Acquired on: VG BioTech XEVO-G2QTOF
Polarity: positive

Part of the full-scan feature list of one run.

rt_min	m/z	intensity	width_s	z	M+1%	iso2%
13.48	303.879	1.2e2	5	-	-	-
13.48	147.932	1.2e2	3	-	-	-
13.49	193.925	1.5e2	5	-	-	-
13.49	89.940	1.2e2	4	-	-	-
13.49	136.949	1.2e2	5	-	-	-
13.49	114.966	1.3e2	3	-	-	-
13.49	304.895	1.2e2	5	-	-	-
13.52	182.960	2.1e2	4	-	-	-
13.52	202.951	1.3e2	10	-	-	-
13.54	169.976	2.0e2	4	-	-	-
13.54	154.993	1.7e2	5	-	-	-
13.54	125.962	1.5e2	4	-	-	-
13.54	137.963	1.2e2	6	-	-	-
13.55	96.963	2.1e2	12	-	-	-
13.55	241.884	1.2e2	9	-	-	-
13.55	275.884	1.4e2	3	-	-	-
13.56	172.975	1.5e2	5	-	-	-
13.56	186.978	1.3e2	4	-	-	-
13.57	140.956	1.2e2	1	-	-	-
13.58	258.888	2.1e2	6	-	-	-
13.58	169.981	1.8e2	2	-	-	-
13.58	111.969	1.3e2	2	-	-	-
13.58	180.989	1.3e2	7	-	-	-
13.59	107.949	3.0e2	12	-	-	-
13.59	100.930	2.6e2	2	-	-	-
13.59	161.967	2.3e2	2	-	-	-
13.59	235.871	1.6e2	3	-	-	-
13.60	145.954	2.3e2	2	-	-	-
13.60	164.943	1.3e2	2	-	-	-
13.61	187.961	2.7e2	2	-	-	-
13.62	154.989	1.9e2	2	-	-	-
13.63	164.947	1.8e2	5	-	-	-
13.63	131.971	1.6e2	5	-	-	-
13.63	263.869	1.3e2	6	-	-	-
13.67	241.886	1.5e2	8	-	-	-
13.67	169.975	1.3e2	5	-	-	-
13.67	100.932	1.2e2	7	-	-	-
13.68	182.960	3.1e2	7	-	-	-
13.68	148.978	1.2e2	3	-	-	-
13.68	275.895	1.4e2	3	-	-	-
13.68	139.988	1.3e2	4	-	-	-
13.69	186.981	1.8e2	4	-	-	-
13.69	287.887	1.7e2	5	-	-	-
13.69	246.861	1.3e2	5	-	-	-
13.69	145.957	1.2e2	5	-	-	-
13.69	154.991	1.7e2	5	-	-	-
13.69	140.994	1.3e2	10	-	-	-
13.70	276.897	1.3e2	4	-	-	-
13.70	136.953	3.5e2	4	-	-	-
13.70	153.131	1.3e2	6	-	-	-
13.73	136.950	3.3e2	2	-	-	-
13.73	96.961	2.4e2	4	-	-	-
13.73	199.985	1.3e2	4	-	-	-
13.73	154.965	1.9e2	2	-	-	-
13.73	126.969	1.4e2	2	-	-	-
13.73	114.969	1.2e2	8	-	-	-
13.74	131.926	1.2e2	8	-	-	-
13.74	148.975	1.2e2	2	-	-	-
13.74	145.956	2.0e2	3	-	-	-
13.75	187.959	1.7e2	2	-	-	-
13.75	89.939	1.6e2	3	-	-	-
13.76	164.945	1.7e2	7	-	-	-
13.77	117.935	3.5e2	3	-	-	-
13.77	263.858	1.2e2	1	-	-	-
13.77	116.950	1.2e2	3	-	-	-
13.77	145.927	3.4e2	5	-	-	-
13.77	182.964	2.3e2	1	-	-	-
13.77	161.971	2.2e2	22	-	-	-
13.77	187.964	2.0e2	8	-	-	-
13.77	241.885	1.2e2	7	-	-	-
13.78	131.930	1.6e2	8	-	-	-
13.78	100.930	1.6e2	5	-	-	-
13.79	160.962	1.1e2	3	-	-	-
13.79	145.931	3.6e2	9	-	-	-
13.82	136.954	2.0e2	3	-	-	-
13.83	186.982	1.2e2	6	-	-	-
13.83	184.986	3.5e2	9	-	-	-
13.83	156.963	2.4e2	6	-	-	-
13.83	145.954	2.1e2	12	-	-	-
13.83	96.960	1.3e2	4	-	-	-
13.84	107.949	2.9e2	5	-	-	-
13.84	137.963	1.2e2	5	-	-	-
13.85	182.962	3.0e2	3	-	-	-
13.85	408.795	1.3e2	2	-	-	-
13.85	116.951	1.3e2	4	-	-	-
13.86	114.965	1.1e2	3	-	-	-
13.87	97.964	2.0e2	3	-	-	-
13.87	235.872	1.2e2	4	-	-	-
13.87	258.885	2.3e2	3	-	-	-
13.87	187.968	1.8e2	3	-	-	-
13.87	140.996	1.2e2	3	-	-	-
13.88	96.961	1.8e2	2	-	-	-
13.89	172.978	1.4e2	3	-	-	-
13.89	154.966	2.2e2	4	-	-	-
13.89	193.929	1.6e2	2	-	-	-
13.91	241.882	2.1e2	2	-	-	-
13.91	184.983	2.6e2	4	-	-	-
13.91	161.947	1.2e2	3	-	-	-
13.93	187.958	1.5e2	1	-	-	-
13.93	100.932	2.4e2	7	-	-	-
13.93	116.946	2.0e2	4	-	-	-
13.93	187.966	1.5e2	5	-	-	-
13.93	246.859	1.1e2	3	-	-	-
13.97	89.937	1.2e2	6	-	-	-
13.98	154.969	1.3e2	4	-	-	-
13.98	263.859	1.3e2	3	-	-	-
13.98	158.000	1.4e2	5	-	-	-
14.00	100.932	1.5e2	8	-	-	-
14.01	184.987	2.9e2	5	-	-	-
14.01	235.871	1.5e2	4	-	-	-
14.02	154.965	1.4e2	5	-	-	-
14.02	154.988	1.2e2	4	-	-	-
14.03	140.996	1.4e2	4	-	-	-
14.03	258.886	2.4e2	9	-	-	-
14.03	142.966	1.4e2	3	-	-	-
14.03	163.964	1.4e2	3	-	-	-
14.04	164.946	2.7e2	3	-	-	-
14.04	246.862	1.1e2	6	-	-	-
14.05	241.884	2.0e2	3	-	-	-
14.05	161.972	1.4e2	3	-	-	-
14.06	164.950	1.7e2	7	-	-	-
14.06	116.947	1.4e2	5	-	-	-
14.07	136.956	1.8e2	4	-	-	-
14.08	171.149	1.6e2	3	-	-	-
14.11	161.968	2.0e2	3	-	-	-
14.11	140.993	1.8e2	4	-	-	-
14.11	114.972	1.3e2	3	-	-	-
14.12	183.985	1.6e2	1	-	-	-
14.12	89.938	1.6e2	2	-	-	-
14.13	96.959	1.8e2	5	-	-	-
14.13	131.929	1.3e2	9	-	-	-
14.14	235.871	1.8e2	5	-	-	-
14.14	131.968	1.1e2	2	-	-	-
14.14	147.933	1.3e2	4	-	-	-
14.14	149.930	1.1e2	6	-	-	-
14.15	154.966	1.9e2	3	-	-	-
14.15	258.886	1.7e2	3	-	-	-
14.15	100.933	1.5e2	3	-	-	-
14.16	96.960	2.3e2	3	-	-	-
14.17	223.064	1.1e2	3	-	-	-
14.19	156.964	2.6e2	4	-	-	-
14.22	146.933	2.8e2	5	-	-	-
14.22	182.964	2.2e2	2	-	-	-
14.22	154.989	1.3e2	4	-	-	-
14.22	96.956	1.2e2	6	-	-	-
14.22	164.944	1.6e2	5	-	-	-
14.23	145.956	1.7e2	3	-	-	-
14.23	263.865	1.4e2	5	-	-	-
14.23	154.964	1.4e2	7	-	-	-
14.23	183.987	1.1e2	5	-	-	-
14.24	184.984	2.5e2	5	-	-	-
14.27	303.881	1.2e2	4	-	-	-
14.28	184.987	2.0e2	2	-	-	-
14.28	258.883	2.0e2	4	1	20	-
14.29	139.963	3.2e2	12	-	-	-
14.29	153.129	2.2e2	3	-	-	-
14.30	275.890	1.2e2	3	-	-	-
14.30	154.968	2.2e2	3	-	-	-
14.30	145.952	1.3e2	4	-	-	-
14.31	117.931	2.6e2	3	-	-	-
14.31	153.124	1.3e2	8	-	-	-
14.32	96.962	1.8e2	5	-	-	-
14.32	114.968	1.2e2	3	-	-	-
14.33	142.960	2.6e2	3	-	-	-
14.33	171.994	1.8e2	5	-	-	-
14.35	159.962	3.0e2	8	-	-	-
14.36	187.961	1.7e2	6	-	-	-
14.37	107.946	1.8e2	1	-	-	-
14.37	149.929	1.5e2	4	-	-	-
14.38	258.883	2.2e2	2	-	-	-
14.38	133.949	1.4e2	7	-	-	-
14.38	186.979	1.2e2	4	-	-	-
14.38	184.983	2.8e2	4	-	-	-
14.38	140.996	1.1e2	5	-	-	-
14.38	112.953	1.1e2	5	-	-	-
14.39	139.959	1.7e2	3	-	-	-
14.41	96.960	2.5e2	4	-	-	-
14.42	157.998	1.2e2	4	-	-	-
14.43	145.954	1.9e2	5	-	-	-
14.43	182.960	1.8e2	5	-	-	-
14.43	235.870	1.6e2	1	-	-	-
14.44	258.884	1.7e2	3	-	-	-
14.44	241.883	1.3e2	7	-	-	-
14.44	156.967	2.2e2	7	-	-	-
14.44	183.964	1.5e2	3	-	-	-
14.45	146.937	2.2e2	4	-	-	-
14.46	139.963	3.1e2	10	-	-	-
14.46	184.986	2.8e2	9	-	-	-
14.46	131.927	1.1e2	3	-	-	-
14.47	161.965	1.9e2	2	-	-	-
14.48	187.960	1.5e2	1	-	-	-
14.49	182.987	2.9e2	3	-	-	-
14.49	184.982	1.2e2	2	-	-	-
14.49	169.978	1.4e2	3	-	-	-
14.49	164.950	1.1e2	3	-	-	-
14.50	145.956	2.3e2	2	-	-	-
14.50	161.970	1.7e2	3	-	-	-
14.50	128.970	1.6e2	4	-	-	-
14.52	89.939	1.4e2	2	-	-	-
14.52	149.932	1.2e2	5	-	-	-
14.53	142.960	3.1e2	9	-	-	-
14.57	156.964	1.8e2	5	-	-	-
14.57	258.883	1.3e2	4	-	-	-
14.57	276.892	1.1e2	6	-	-	-
14.57	128.947	3.5e2	3	-	-	-
14.58	154.986	1.2e2	1	-	-	-
14.58	114.971	1.4e2	2	-	-	-
14.59	149.927	1.6e2	2	-	-	-
14.59	96.964	1.3e2	1	-	-	-
14.59	172.979	1.1e2	2	-	-	-
14.60	97.969	3.6e2	9	-	-	-
14.60	241.883	1.7e2	4	-	-	-
14.60	145.932	2.7e2	3	-	-	-
14.60	139.960	2.0e2	3	-	-	-
14.60	97.965	2.0e2	2	-	-	-
14.60	146.933	1.9e2	2	-	-	-
14.60	186.982	1.2e2	3	-	-	-
14.60	147.931	1.1e2	4	-	-	-
14.61	117.937	3.0e2	6	-	-	-
14.61	235.870	1.2e2	3	-	-	-
14.61	153.126	1.3e2	3	-	-	-
14.62	136.952	1.9e2	7	-	-	-
14.62	156.966	2.0e2	7	-	-	-
14.63	100.931	1.5e2	1	-	-	-
14.63	96.959	2.0e2	5	-	-	-
14.63	136.943	1.3e2	4	-	-	-
14.64	114.972	1.3e2	2	-	-	-
14.64	89.940	1.2e2	1	-	-	-
14.65	146.936	2.6e2	4	-	-	-
14.65	171.990	1.2e2	3	-	-	-
14.66	303.888	1.7e2	2	-	-	-
14.66	145.955	1.5e2	2	-	-	-
14.67	107.950	2.6e2	2	-	-	-
14.67	153.127	1.5e2	2	-	-	-
14.67	182.959	2.0e2	4	-	-	-
14.67	223.068	1.4e2	4	-	-	-
14.68	112.954	1.2e2	4	-	-	-
14.69	97.969	3.3e2	9	-	-	-
14.72	145.929	3.3e2	9	-	-	-
14.72	145.950	1.3e2	7	-	-	-
14.73	161.968	1.9e2	3	-	-	-
14.76	156.963	1.9e2	4	-	-	-
14.76	258.884	1.5e2	13	-	-	-
14.76	149.930	1.1e2	3	-	-	-
14.78	147.930	2.5e2	1	-	-	-
14.79	184.985	2.3e2	6	-	-	-
14.79	114.968	1.2e2	3	-	-	-
14.80	145.955	1.6e2	7	-	-	-
14.80	161.966	1.6e2	2	-	-	-
14.80	171.997	1.1e2	6	-	-	-
14.81	171.992	1.4e2	7	-	-	-
14.81	154.967	1.2e2	3	-	-	-
14.81	199.984	1.1e2	2	-	-	-
14.81	161.968	1.2e2	5	-	-	-
14.82	241.888	1.4e2	2	-	-	-
14.83	275.887	1.2e2	3	-	-	-
14.84	187.960	1.9e2	5	-	-	-
14.86	96.960	3.5e2	3	-	-	-
14.87	164.940	1.3e2	2	-	-	-
14.89	136.947	1.5e2	1	-	-	-
14.89	156.966	2.5e2	5	-	-	-
14.89	145.952	1.7e2	2	-	-	-
14.91	89.940	1.9e2	5	-	-	-
14.91	145.935	2.3e2	1	-	-	-
14.91	142.958	2.1e2	2	-	-	-
14.92	182.958	1.1e2	8	-	-	-
14.92	136.952	1.9e2	3	-	-	-
14.93	156.967	1.2e2	3	-	-	-
14.97	107.954	1.9e2	3	-	-	-
